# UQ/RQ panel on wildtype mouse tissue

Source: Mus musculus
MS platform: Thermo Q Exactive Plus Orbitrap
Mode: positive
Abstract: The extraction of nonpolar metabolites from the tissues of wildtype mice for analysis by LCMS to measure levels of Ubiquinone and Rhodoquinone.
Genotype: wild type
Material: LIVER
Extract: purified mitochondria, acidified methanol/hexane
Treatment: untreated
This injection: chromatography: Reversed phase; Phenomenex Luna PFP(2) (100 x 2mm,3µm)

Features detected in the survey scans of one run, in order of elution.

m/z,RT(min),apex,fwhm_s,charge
762.517,0.05,2.3e4,1,-
774.541,0.07,2.0e4,5,-
812.505,0.08,3.3e4,2,-
907.607,0.09,2.3e4,1,-
886.550,0.09,2.1e4,1,-
882.487,0.09,2.4e4,1,-
786.602,0.09,3.1e4,2,-
886.566,0.10,1.9e4,1,-
882.507,0.10,2.6e4,2,-
785.576,0.10,2.0e4,5,-
907.590,0.12,2.1e4,2,-
854.579,0.12,2.0e4,6,-
812.512,0.12,3.6e4,1,-
704.525,0.12,2.0e4,7,-
886.551,0.13,1.9e4,4,-
774.550,0.13,2.0e4,9,-
882.502,0.14,2.8e4,1,-
812.508,0.16,3.8e4,8,-
834.589,0.16,1.9e4,1,-
832.252,0.17,2.6e4,15,-
739.506,0.20,2.0e4,2,-
883.533,0.20,2.5e4,10,-
850.487,0.21,1.9e4,26,-
890.587,0.21,2.6e4,16,-
902.575,0.22,4.9e4,15,-
882.480,0.22,2.7e4,4,-
834.590,0.23,2.2e4,5,-
788.634,0.23,1.8e4,9,-
886.567,0.24,1.9e4,2,-
854.579,0.25,2.1e4,1,-
785.576,0.25,2.1e4,7,-
848.477,0.25,2.0e4,4,-
903.572,0.25,1.8e4,1,-
886.549,0.26,2.1e4,13,-
908.528,0.26,1.8e4,2,-
902.587,0.27,4.1e4,2,1
854.573,0.27,2.6e4,6,-
852.535,0.27,1.9e4,12,1
834.613,0.27,2.2e4,2,-
880.568,0.28,2.2e4,6,-
832.252,0.28,2.2e4,3,-
907.612,0.31,2.8e4,5,-
883.536,0.31,2.3e4,12,-
908.522,0.31,2.3e4,7,-
903.572,0.32,2.3e4,1,-
848.473,0.34,2.1e4,6,-
832.255,0.35,1.9e4,2,-
903.574,0.36,1.9e4,1,-
809.580,0.36,4.5e4,1,-
882.489,0.36,3.0e4,2,-
903.599,0.37,2.4e4,4,-
832.243,0.37,1.9e4,4,-
852.521,0.37,2.4e4,4,-
880.577,0.38,2.2e4,1,-
832.256,0.38,1.9e4,1,-
883.514,0.38,2.0e4,3,-
726.551,0.38,2.4e4,1,-
847.479,0.39,3.0e4,19,-
813.520,0.39,2.3e4,2,-
862.533,0.40,2.0e4,13,-
882.516,0.43,2.8e4,3,-
881.521,0.44,2.6e4,1,-
832.255,0.44,2.3e4,3,-
650.400,0.44,1.9e4,2,-
606.369,0.44,2.4e4,4,2
848.467,0.44,2.3e4,2,-
893.484,0.44,2.4e4,19,-
694.420,0.44,2.3e4,4,2
748.527,0.45,3.0e4,5,-
908.529,0.45,2.5e4,4,-
672.408,0.45,1.8e4,4,2
862.526,0.45,2.4e4,4,-
907.611,0.45,4.0e4,8,-
855.559,0.45,2.5e4,2,-
931.536,0.45,1.9e4,1,-
880.573,0.46,3.1e4,7,-
890.587,0.46,2.9e4,8,-
881.532,0.46,2.5e4,3,-
849.478,0.46,2.0e4,9,-
873.714,0.46,2.7e4,2,-
765.176,0.46,2.2e4,3,-
624.507,0.46,1.9e4,6,-
788.513,0.46,4.0e4,2,-
798.581,0.46,2.0e4,2,-
902.573,0.47,5.4e4,8,-
709.521,0.47,2.4e4,2,-
677.554,0.47,2.1e4,3,-
788.619,0.47,4.6e4,2,-
831.509,0.47,4.4e4,12,-
785.581,0.47,3.5e4,3,-
841.546,0.47,3.3e4,2,-
880.586,0.47,2.6e4,2,-
817.456,0.47,2.6e4,3,-
707.223,0.47,2.4e4,3,-
833.443,0.47,2.1e4,3,-
749.528,0.47,2.0e4,4,-
792.310,0.47,7.9e4,5,1
872.709,0.47,5.8e4,3,-
722.511,0.47,3.1e4,4,-
863.554,0.47,2.3e4,16,-
929.584,0.47,2.2e4,5,-
832.241,0.47,2.2e4,6,-
775.553,0.47,1.9e4,3,-
830.522,0.47,7.1e4,1,-
715.210,0.47,5.9e4,2,-
757.562,0.47,4.5e4,4,-
777.559,0.47,4.1e4,4,-
678.475,0.47,3.5e4,3,-
753.567,0.47,3.4e4,5,-
886.744,0.47,2.9e4,1,-
702.263,0.47,2.5e4,3,-
762.512,0.47,2.5e4,3,-
901.751,0.47,2.4e4,3,-
610.621,0.47,2.2e4,2,1
701.533,0.47,1.9e4,5,-
854.571,0.48,7.6e4,3,1
792.799,0.48,6.2e4,4,-
813.518,0.48,5.4e4,3,-
738.523,0.48,5.3e4,4,1
840.543,0.48,5.2e4,4,-
900.735,0.48,4.6e4,3,-
779.550,0.48,4.4e4,4,-
665.470,0.48,3.3e4,2,-
644.494,0.48,3.0e4,4,-
774.560,0.48,2.9e4,4,-
792.949,0.48,2.8e4,5,-
835.593,0.48,2.3e4,1,-
789.519,0.48,2.1e4,9,-
616.459,0.48,1.9e4,3,-
781.562,0.48,7.8e4,5,-
772.584,0.48,7.1e4,5,1
726.542,0.48,5.3e4,5,1
954.780,0.48,5.2e4,2,1
902.759,0.48,4.6e4,2,1
768.262,0.48,4.5e4,3,-
620.441,0.48,4.5e4,4,-
692.527,0.48,4.2e4,5,-
634.452,0.48,4.1e4,3,1
792.160,0.48,3.7e4,4,1
873.721,0.48,3.3e4,1,-
693.519,0.48,2.5e4,4,-
688.523,0.48,2.4e4,2,-
702.537,0.48,2.4e4,4,-
672.521,0.48,2.4e4,3,-
798.600,0.48,2.4e4,1,-
704.522,0.48,2.3e4,4,-
642.511,0.48,2.1e4,4,-
789.626,0.48,2.0e4,2,-
821.584,0.48,1.9e4,3,-
652.412,0.48,7.8e4,1,-
768.846,0.48,4.4e4,5,-
734.564,0.48,4.1e4,6,1
793.864,0.48,3.9e4,5,-
748.525,0.48,3.8e4,4,-
768.321,0.48,3.4e4,3,-
903.575,0.48,3.0e4,5,-
624.503,0.48,1.9e4,3,-
987.643,0.48,1.9e4,1,-
696.434,0.48,5.0e4,2,-
619.342,0.48,3.7e4,1,1
768.783,0.48,3.2e4,5,-
890.577,0.48,3.0e4,2,-
848.478,0.48,2.2e4,9,-
689.309,0.48,2.2e4,1,-
963.649,0.48,2.1e4,1,-
822.598,0.48,2.0e4,5,-
686.544,0.48,1.8e4,3,-
892.474,0.49,4.1e4,23,-
886.550,0.49,2.5e4,3,-
822.474,0.49,1.9e4,1,-
703.564,0.49,1.8e4,2,-
846.474,0.49,5.2e4,21,-
852.514,0.49,2.7e4,3,-
853.529,0.49,2.0e4,3,-
830.505,0.49,6.4e4,1,1
868.480,0.49,3.5e4,3,1
838.537,0.49,2.5e4,12,-
856.539,0.49,2.5e4,1,-
942.477,0.50,3.4e4,2,1
931.525,0.50,2.6e4,2,1
665.467,0.50,2.3e4,1,-
603.203,0.50,6.5e4,1,1
742.276,0.50,6.8e4,2,-
788.632,0.50,3.4e4,1,-
855.562,0.50,1.9e4,3,-
753.549,0.51,2.1e4,2,-
936.413,0.51,6.2e4,1,1
978.614,0.51,3.8e4,1,1
726.293,0.51,3.6e4,1,-
787.597,0.51,3.1e4,2,-
725.785,0.51,1.9e4,1,-
767.232,0.51,7.8e4,1,-
623.215,0.51,7.7e4,1,2
636.327,0.51,7.1e4,1,-
845.344,0.51,6.4e4,1,2
965.386,0.51,5.3e4,1,-
618.239,0.51,4.9e4,1,1
954.616,0.51,4.8e4,1,1
964.383,0.51,4.6e4,1,-
607.242,0.51,4.4e4,1,2
953.900,0.51,4.4e4,1,-
964.898,0.51,4.2e4,1,-
834.846,0.51,4.2e4,1,-
957.660,0.51,4.0e4,1,-
853.332,0.51,3.9e4,1,2
856.345,0.51,3.9e4,1,-
737.502,0.51,3.5e4,1,-
737.010,0.51,3.4e4,1,-
737.556,0.51,3.3e4,1,-
726.785,0.51,3.1e4,1,2
857.334,0.51,3.0e4,1,-
972.375,0.51,2.9e4,1,-
715.561,0.51,2.7e4,1,-
743.274,0.51,2.4e4,2,-
618.732,0.51,2.4e4,1,2
768.246,0.52,5.9e4,1,-
637.338,0.52,3.2e4,1,-
757.555,0.52,3.3e4,2,-
792.236,0.52,7.8e4,2,-
823.140,0.52,6.1e4,1,1
795.199,0.52,3.5e4,2,1
748.273,0.52,2.5e4,1,-
859.121,0.52,2.1e4,1,-
807.166,0.52,2.1e4,2,-
793.210,0.52,8.2e4,1,-
827.179,0.52,4.0e4,2,1
788.635,0.52,2.7e4,1,-
845.135,0.52,2.3e4,1,-
813.188,0.53,4.0e4,1,-
849.163,0.53,3.0e4,1,-
782.266,0.53,3.0e4,2,-
907.609,0.53,2.7e4,1,-
860.528,0.53,2.5e4,3,-
783.251,0.53,2.0e4,1,-
851.162,0.53,2.4e4,1,-
890.578,0.53,2.1e4,3,-
797.217,0.53,5.4e4,1,1
803.232,0.53,3.6e4,1,1
611.066,0.53,2.7e4,1,1
708.504,0.54,3.0e4,1,-
884.530,0.60,1.9e4,2,-
931.524,0.60,3.4e4,9,-
942.482,0.60,3.9e4,41,-
880.570,0.60,1.8e4,1,-
908.528,0.61,1.8e4,5,-
943.484,0.61,2.1e4,5,-
733.564,0.61,1.9e4,1,-
781.561,0.62,3.2e4,2,-
738.512,0.62,2.7e4,16,-
932.532,0.62,2.4e4,19,-
881.518,0.62,2.3e4,6,-
941.483,0.62,7.1e4,29,-
902.588,0.62,3.5e4,3,-
880.588,0.62,2.0e4,1,-
748.537,0.62,1.8e4,9,-
892.473,0.63,3.3e4,24,-
860.544,0.63,2.7e4,4,-
722.509,0.63,2.0e4,18,-
848.471,0.63,2.2e4,3,-
788.621,0.63,2.2e4,4,-
893.487,0.63,2.2e4,10,-
903.574,0.63,2.0e4,2,-
809.606,0.64,5.4e4,4,-
730.542,0.64,7.0e4,26,-
846.474,0.64,4.2e4,9,-
792.860,0.64,3.7e4,17,-
726.542,0.64,3.0e4,38,-
838.531,0.64,2.5e4,5,-
752.555,0.64,4.3e4,15,-
788.494,0.64,2.4e4,4,-
886.547,0.64,2.3e4,5,-
678.467,0.64,2.2e4,1,-
792.313,0.64,4.5e4,8,-
724.529,0.64,3.6e4,19,1
778.544,0.65,3.7e4,22,1
883.537,0.65,2.1e4,2,-
880.596,0.65,2.6e4,2,-
769.267,0.65,1.9e4,1,-
822.470,0.65,3.9e4,6,-
604.298,0.65,2.8e4,2,1
692.527,0.65,2.7e4,15,1
638.330,0.66,7.5e4,2,1
792.251,0.66,4.5e4,30,1
643.284,0.66,4.4e4,2,1
793.442,0.66,3.6e4,4,-
758.222,0.66,2.8e4,2,-
882.465,0.66,2.6e4,2,-
623.504,0.66,2.5e4,6,-
659.253,0.66,2.0e4,2,-
675.225,0.66,1.9e4,2,-
856.533,0.66,3.4e4,6,-
860.549,0.66,2.8e4,3,-
847.480,0.66,2.5e4,10,-
861.546,0.66,2.5e4,8,-
943.491,0.66,2.1e4,3,-
884.532,0.66,2.0e4,2,-
755.544,0.67,3.6e4,26,-
768.787,0.67,2.7e4,7,-
616.461,0.67,2.5e4,3,1
903.602,0.67,2.1e4,2,-
809.582,0.67,4.9e4,2,-
731.541,0.67,3.4e4,24,-
788.639,0.67,2.4e4,1,-
793.321,0.67,2.1e4,2,-
620.430,0.67,2.0e4,1,-
884.546,0.68,2.6e4,1,-
623.311,0.68,3.7e4,4,1
769.267,0.69,2.5e4,5,-
784.585,0.69,7.0e4,49,-
884.533,0.70,2.6e4,2,-
788.513,0.70,2.5e4,12,-
890.594,0.70,2.4e4,9,-
809.605,0.70,6.1e4,6,-
834.592,0.70,2.0e4,7,-
829.543,0.71,2.2e4,6,-
855.563,0.71,2.4e4,20,-
860.544,0.71,2.3e4,1,-
788.620,0.72,2.5e4,13,1
833.592,0.72,4.7e4,64,-
885.552,0.72,4.2e4,14,-
869.488,0.72,2.2e4,2,-
876.550,0.72,7.6e4,25,-
601.336,0.72,4.5e4,3,-
684.200,0.72,4.3e4,220,-
769.447,0.72,3.7e4,2,-
929.584,0.72,2.4e4,10,-
758.224,0.73,3.2e4,8,-
903.598,0.73,3.0e4,2,-
907.614,0.73,4.1e4,13,-
884.537,0.73,2.6e4,6,-
929.782,0.73,2.3e4,60,-
877.560,0.73,3.8e4,13,-
626.522,0.73,3.8e4,22,-
930.623,0.73,2.3e4,2,-
925.514,0.73,6.8e4,47,-
880.598,0.73,3.6e4,6,-
788.639,0.73,2.6e4,1,-
886.556,0.74,2.3e4,5,-
902.576,0.74,5.4e4,14,-
878.583,0.74,4.1e4,21,-
860.531,0.74,2.7e4,4,-
881.535,0.74,1.9e4,1,-
928.587,0.74,3.5e4,12,-
759.225,0.74,2.5e4,56,-
926.519,0.74,4.0e4,35,-
832.250,0.74,2.5e4,15,-
686.203,0.74,2.2e4,16,-
787.608,0.75,2.4e4,13,-
831.514,0.75,4.2e4,22,-
928.779,0.75,3.9e4,40,-
903.577,0.75,2.4e4,10,-
830.511,0.76,8.1e4,31,-
931.521,0.76,3.4e4,8,-
833.442,0.76,3.2e4,3,1
829.546,0.76,2.5e4,11,-
792.798,0.76,2.5e4,2,-
927.520,0.76,1.9e4,7,-
881.515,0.76,2.1e4,2,-
933.536,0.76,1.9e4,5,-
882.514,0.76,2.0e4,2,-
816.543,0.77,5.7e4,26,-
809.582,0.77,5.3e4,2,-
834.241,0.77,1.9e4,18,1
769.265,0.78,2.8e4,1,-
903.601,0.78,2.2e4,2,-
756.560,0.78,5.1e4,64,-
846.476,0.78,3.2e4,18,-
861.538,0.78,1.9e4,3,-
768.784,0.79,4.1e4,2,-
769.849,0.79,2.5e4,2,-
834.591,0.79,2.0e4,6,-
862.532,0.79,1.8e4,9,-
748.532,0.79,2.0e4,5,-
861.553,0.80,2.1e4,3,-
793.437,0.80,2.7e4,10,1
874.498,0.80,2.0e4,8,-
883.544,0.80,1.8e4,1,-
902.588,0.80,3.5e4,2,-
758.231,0.81,3.0e4,5,-
787.615,0.81,1.9e4,4,-
860.546,0.81,2.8e4,5,-
907.603,0.82,3.3e4,1,-
929.611,0.82,2.7e4,2,-
660.491,0.82,2.0e4,2,-
903.599,0.82,2.1e4,2,-
928.607,0.83,4.7e4,3,-
890.586,0.83,2.4e4,5,-
885.588,0.84,6.7e4,1,-
870.488,0.84,2.5e4,5,-
616.459,0.84,2.0e4,3,-
686.203,0.84,2.2e4,15,-
860.528,0.85,2.2e4,3,-
863.575,0.85,2.0e4,1,-
929.595,0.85,1.8e4,2,-
931.522,0.85,3.2e4,7,-
842.583,0.85,2.9e4,1,-
928.583,0.86,2.5e4,81,-
858.514,0.86,3.2e4,3,-
874.481,0.86,2.0e4,1,-
854.570,0.87,3.9e4,17,-
